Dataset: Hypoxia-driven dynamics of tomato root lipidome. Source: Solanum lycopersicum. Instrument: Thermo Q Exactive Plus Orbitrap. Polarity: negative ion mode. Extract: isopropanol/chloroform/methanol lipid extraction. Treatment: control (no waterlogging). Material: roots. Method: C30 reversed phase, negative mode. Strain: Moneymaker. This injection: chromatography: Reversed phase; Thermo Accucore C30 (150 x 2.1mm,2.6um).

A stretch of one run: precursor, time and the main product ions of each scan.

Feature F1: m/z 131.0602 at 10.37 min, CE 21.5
85.0646 = 387
87.0438 = 927
98.9379 = 505
99.9243 = 1903
113.9249 = 6362
131.0603 = 10000

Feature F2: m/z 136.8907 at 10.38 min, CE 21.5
50.5452 = 185
55.3783 = 236
70.5654 = 886
70.5695 = 501
81.5566 = 207
85.7939 = 230
93.0331 = 3596
97.2683 = 246
136.8905 = 10000

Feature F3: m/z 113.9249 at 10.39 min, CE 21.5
53.9570 = 56
59.0487 = 92
67.9670 = 66
68.9942 = 1908
69.9976 = 1733
97.9299 = 1213
113.9249 = 10000

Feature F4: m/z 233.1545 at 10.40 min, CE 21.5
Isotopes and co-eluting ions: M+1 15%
70.9831 = 169
70.9874 = 219
80.0479 = 65
83.0486 = 125
188.9418 = 126
233.1542 = 10000

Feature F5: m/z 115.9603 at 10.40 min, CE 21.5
99.9243 = 10000

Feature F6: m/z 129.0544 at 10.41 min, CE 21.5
64.9359 = 1908
84.9373 = 2455
84.9837 = 2440
85.0280 = 5498
99.9243 = 10000
129.0546 = 2668

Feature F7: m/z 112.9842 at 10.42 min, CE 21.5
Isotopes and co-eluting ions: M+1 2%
68.9943 = 10000
112.9843 = 940

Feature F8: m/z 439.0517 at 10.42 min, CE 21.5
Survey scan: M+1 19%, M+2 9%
68.9943 = 842
112.9842 = 7310
162.0252 = 333
325.0589 = 10000

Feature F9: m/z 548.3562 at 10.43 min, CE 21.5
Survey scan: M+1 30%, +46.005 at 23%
163.0325 = 3533
164.0360 = 3022
165.0282 = 10000
166.0320 = 2800
548.3594 = 769

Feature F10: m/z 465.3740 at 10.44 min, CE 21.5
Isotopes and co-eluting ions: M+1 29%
54.0079 = 275
163.0329 = 1337
297.8497 = 264
465.3739 = 10000

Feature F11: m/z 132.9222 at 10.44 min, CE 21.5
100.9322 = 947
115.9194 = 10000
116.9196 = 463
132.9222 = 1959

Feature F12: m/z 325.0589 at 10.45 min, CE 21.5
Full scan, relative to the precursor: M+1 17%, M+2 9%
161.0170 = 109
162.0247 = 2998
163.0325 = 1583
325.0588 = 10000

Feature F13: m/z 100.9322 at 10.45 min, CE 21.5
99.9243 = 2583
100.9247 = 2358
100.9322 = 10000
100.9655 = 93

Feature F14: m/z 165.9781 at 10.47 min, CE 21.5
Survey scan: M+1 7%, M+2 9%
57.9745 = 67
134.0057 = 76
165.9781 = 10000

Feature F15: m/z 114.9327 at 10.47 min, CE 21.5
68.9942 = 912
97.9298 = 1125
99.9243 = 7534
114.9327 = 10000

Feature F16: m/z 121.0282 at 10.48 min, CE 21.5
52.9768 = 305
94.0284 = 409
121.0282 = 10000

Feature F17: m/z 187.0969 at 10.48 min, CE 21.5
68.9216 = 2695
68.9258 = 5264
95.0405 = 280
101.9847 = 261
106.8843 = 286
113.9246 = 548
115.9197 = 356
125.0594 = 324
125.0958 = 4583
129.8649 = 331
142.8969 = 2405
143.8977 = 3032
158.8920 = 4014
159.8929 = 4329
187.0969 = 10000

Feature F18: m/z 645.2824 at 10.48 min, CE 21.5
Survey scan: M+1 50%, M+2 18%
70.9482 = 407
70.9525 = 229
100.9321 = 469
115.9195 = 1255
163.0325 = 410
246.9638 = 10000
262.9591 = 234

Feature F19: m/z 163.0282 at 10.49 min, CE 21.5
101.9226 = 3801
118.9229 = 5356
118.9912 = 10000
119.0489 = 6629

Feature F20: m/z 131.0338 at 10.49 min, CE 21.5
50.9657 = 270
63.9862 = 265
87.0437 = 2121
98.9377 = 805
99.9244 = 3338
113.0229 = 340
113.9249 = 10000
131.0337 = 1152

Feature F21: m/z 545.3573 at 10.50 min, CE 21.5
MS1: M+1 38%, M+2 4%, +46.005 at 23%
163.0325 = 10000
545.3572 = 380

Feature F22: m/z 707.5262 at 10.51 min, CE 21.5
100.9322 = 2004
101.9323 = 652
102.9304 = 313
111.8614 = 219
115.9193 = 5337
116.9195 = 1924
117.9173 = 999
158.9745 = 10000
159.9750 = 3958
160.9720 = 2021
162.8933 = 252
163.0324 = 540
344.8692 = 208
366.1202 = 203
369.0551 = 203
424.0963 = 229

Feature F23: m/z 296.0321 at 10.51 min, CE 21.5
69.0544 = 4224
188.1774 = 190
198.0248 = 174
296.0322 = 10000

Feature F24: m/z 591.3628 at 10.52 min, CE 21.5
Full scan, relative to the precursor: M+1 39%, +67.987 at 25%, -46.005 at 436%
69.9764 = 248
69.9807 = 257
163.0325 = 10000
257.2120 = 221
545.3572 = 2017

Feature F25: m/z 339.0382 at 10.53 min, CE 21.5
59.9643 = 188
75.0243 = 208
163.0322 = 417
163.1113 = 1192
176.0041 = 3798
177.0116 = 1605
188.9580 = 199
248.8263 = 1342
321.2077 = 239
339.0384 = 10000

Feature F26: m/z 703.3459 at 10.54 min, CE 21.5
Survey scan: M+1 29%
70.9677 = 2551
98.9376 = 1506
100.9318 = 502
112.9843 = 957
113.9248 = 5088
115.9193 = 967
156.9801 = 10000
158.9743 = 1646
309.0154 = 610
384.0933 = 458
533.9811 = 516
540.5933 = 527
618.6212 = 532

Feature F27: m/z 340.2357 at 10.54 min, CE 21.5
146.9221 = 258
159.1610 = 146
164.1159 = 181
175.0178 = 172
176.0042 = 289
177.0091 = 243
192.9301 = 151
205.9188 = 168
249.8260 = 242
340.2366 = 10000

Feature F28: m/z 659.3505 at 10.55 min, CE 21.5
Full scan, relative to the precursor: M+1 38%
68.9942 = 1366
112.9842 = 10000

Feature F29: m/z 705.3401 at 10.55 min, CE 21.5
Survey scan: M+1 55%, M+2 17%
100.9322 = 2089
115.9194 = 4988
158.9745 = 10000

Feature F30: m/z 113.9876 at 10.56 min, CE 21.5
59.0486 = 300
68.9943 = 10000
69.9976 = 8588
75.9915 = 225
97.9299 = 5963
113.9875 = 1862

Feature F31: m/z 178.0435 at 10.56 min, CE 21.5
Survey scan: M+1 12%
84.9889 = 287
134.8740 = 385
146.0137 = 216
146.0473 = 486
153.1819 = 237
161.8887 = 211
162.0248 = 5474
174.0091 = 372
178.0435 = 10000

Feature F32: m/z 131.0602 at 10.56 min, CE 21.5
52.9676 = 173
53.9149 = 168
85.0643 = 404
85.9883 = 174
87.0438 = 1021
98.9379 = 435
99.9244 = 1715
113.9249 = 5752
131.0603 = 10000

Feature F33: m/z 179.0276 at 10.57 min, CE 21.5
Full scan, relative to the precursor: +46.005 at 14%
57.0040 = 207
60.9169 = 199
60.9715 = 247
84.9889 = 460
86.0095 = 225
99.9255 = 224
115.9194 = 373
133.8602 = 231
134.8737 = 433
134.9868 = 926
145.0394 = 641
146.0477 = 1204
162.0244 = 933
162.8891 = 463
163.0277 = 516
163.0404 = 214
163.8888 = 251
179.0275 = 10000

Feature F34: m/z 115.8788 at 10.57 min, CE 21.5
69.0134 = 5473
99.9243 = 10000
115.8808 = 579

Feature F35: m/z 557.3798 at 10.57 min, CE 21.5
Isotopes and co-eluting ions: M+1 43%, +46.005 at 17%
53.9420 = 168
61.9294 = 144
61.9323 = 476
112.9844 = 281
122.0091 = 165
147.0554 = 200
162.0250 = 201
163.0325 = 2057
255.1038 = 159
381.2780 = 210
444.2386 = 163
456.7299 = 166
529.3848 = 1083
557.3799 = 10000

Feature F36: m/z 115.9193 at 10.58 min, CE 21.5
99.9243 = 1158
115.9194 = 10000

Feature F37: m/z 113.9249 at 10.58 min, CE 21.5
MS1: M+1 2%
59.0488 = 64
68.9943 = 2413
69.9976 = 1941
97.9299 = 1050
105.0088 = 69
113.9249 = 10000

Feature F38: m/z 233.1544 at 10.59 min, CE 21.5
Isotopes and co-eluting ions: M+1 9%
83.0487 = 171
132.8620 = 76
148.0444 = 70
188.9411 = 130
219.0136 = 132
233.1542 = 10000

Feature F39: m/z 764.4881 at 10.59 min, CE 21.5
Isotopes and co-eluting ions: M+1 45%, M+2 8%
84.9456 = 557
168.0056 = 214
277.2173 = 5854
279.2331 = 10000
413.2112 = 490
415.2264 = 283
484.2480 = 213
502.2563 = 504
504.2737 = 226
764.4875 = 9824

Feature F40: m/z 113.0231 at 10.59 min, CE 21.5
68.9943 = 10000

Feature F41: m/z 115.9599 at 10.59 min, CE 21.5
99.9244 = 10000
115.9599 = 534

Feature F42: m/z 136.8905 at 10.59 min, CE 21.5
93.0332 = 2917
111.0016 = 199
136.8905 = 10000

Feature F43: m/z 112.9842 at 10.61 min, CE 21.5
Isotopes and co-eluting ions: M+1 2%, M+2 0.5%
68.9942 = 10000
112.9843 = 917

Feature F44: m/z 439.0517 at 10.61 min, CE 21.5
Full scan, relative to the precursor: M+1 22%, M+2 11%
68.9943 = 872
112.9842 = 7490
162.0250 = 386
163.0327 = 256
325.0588 = 10000
392.2714 = 346

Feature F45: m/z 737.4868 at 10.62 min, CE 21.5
67.0342 = 210
68.9784 = 2129
68.9827 = 3342
81.9450 = 266
101.1340 = 201
163.0322 = 426
277.2174 = 6353
278.2210 = 10000
279.1926 = 293
279.2236 = 5762
280.2273 = 2216
355.2207 = 219
372.8609 = 248
476.2673 = 435
477.2720 = 380
541.9645 = 224
644.1509 = 251
675.1137 = 276
737.4853 = 5410

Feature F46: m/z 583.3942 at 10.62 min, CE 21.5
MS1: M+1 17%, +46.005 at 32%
115.9194 = 191
144.9221 = 428
147.0548 = 167
163.0328 = 3083
165.0284 = 237
315.1927 = 220
336.2229 = 200
555.3999 = 1029
583.3939 = 10000

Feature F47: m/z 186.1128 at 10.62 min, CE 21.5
58.9450 = 361
125.0958 = 6055
131.8583 = 396
142.0947 = 506
142.8974 = 2200
158.8923 = 3416
186.1125 = 10000

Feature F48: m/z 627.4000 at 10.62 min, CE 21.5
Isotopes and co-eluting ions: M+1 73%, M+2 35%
163.0322 = 487
289.1745 = 10000

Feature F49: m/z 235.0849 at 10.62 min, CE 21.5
90.9321 = 3313
102.9321 = 2166
103.9188 = 1914
106.9273 = 3379
145.0161 = 10000
146.9588 = 3799
173.0111 = 1725
178.0392 = 2335
219.0201 = 2311
219.0373 = 1681

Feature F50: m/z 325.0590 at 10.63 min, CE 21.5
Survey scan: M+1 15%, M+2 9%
161.0170 = 111
162.0247 = 3042
163.0325 = 1495
325.0588 = 10000

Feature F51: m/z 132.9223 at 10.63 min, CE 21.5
100.9322 = 908
115.9194 = 10000
116.9196 = 454
132.9223 = 1890
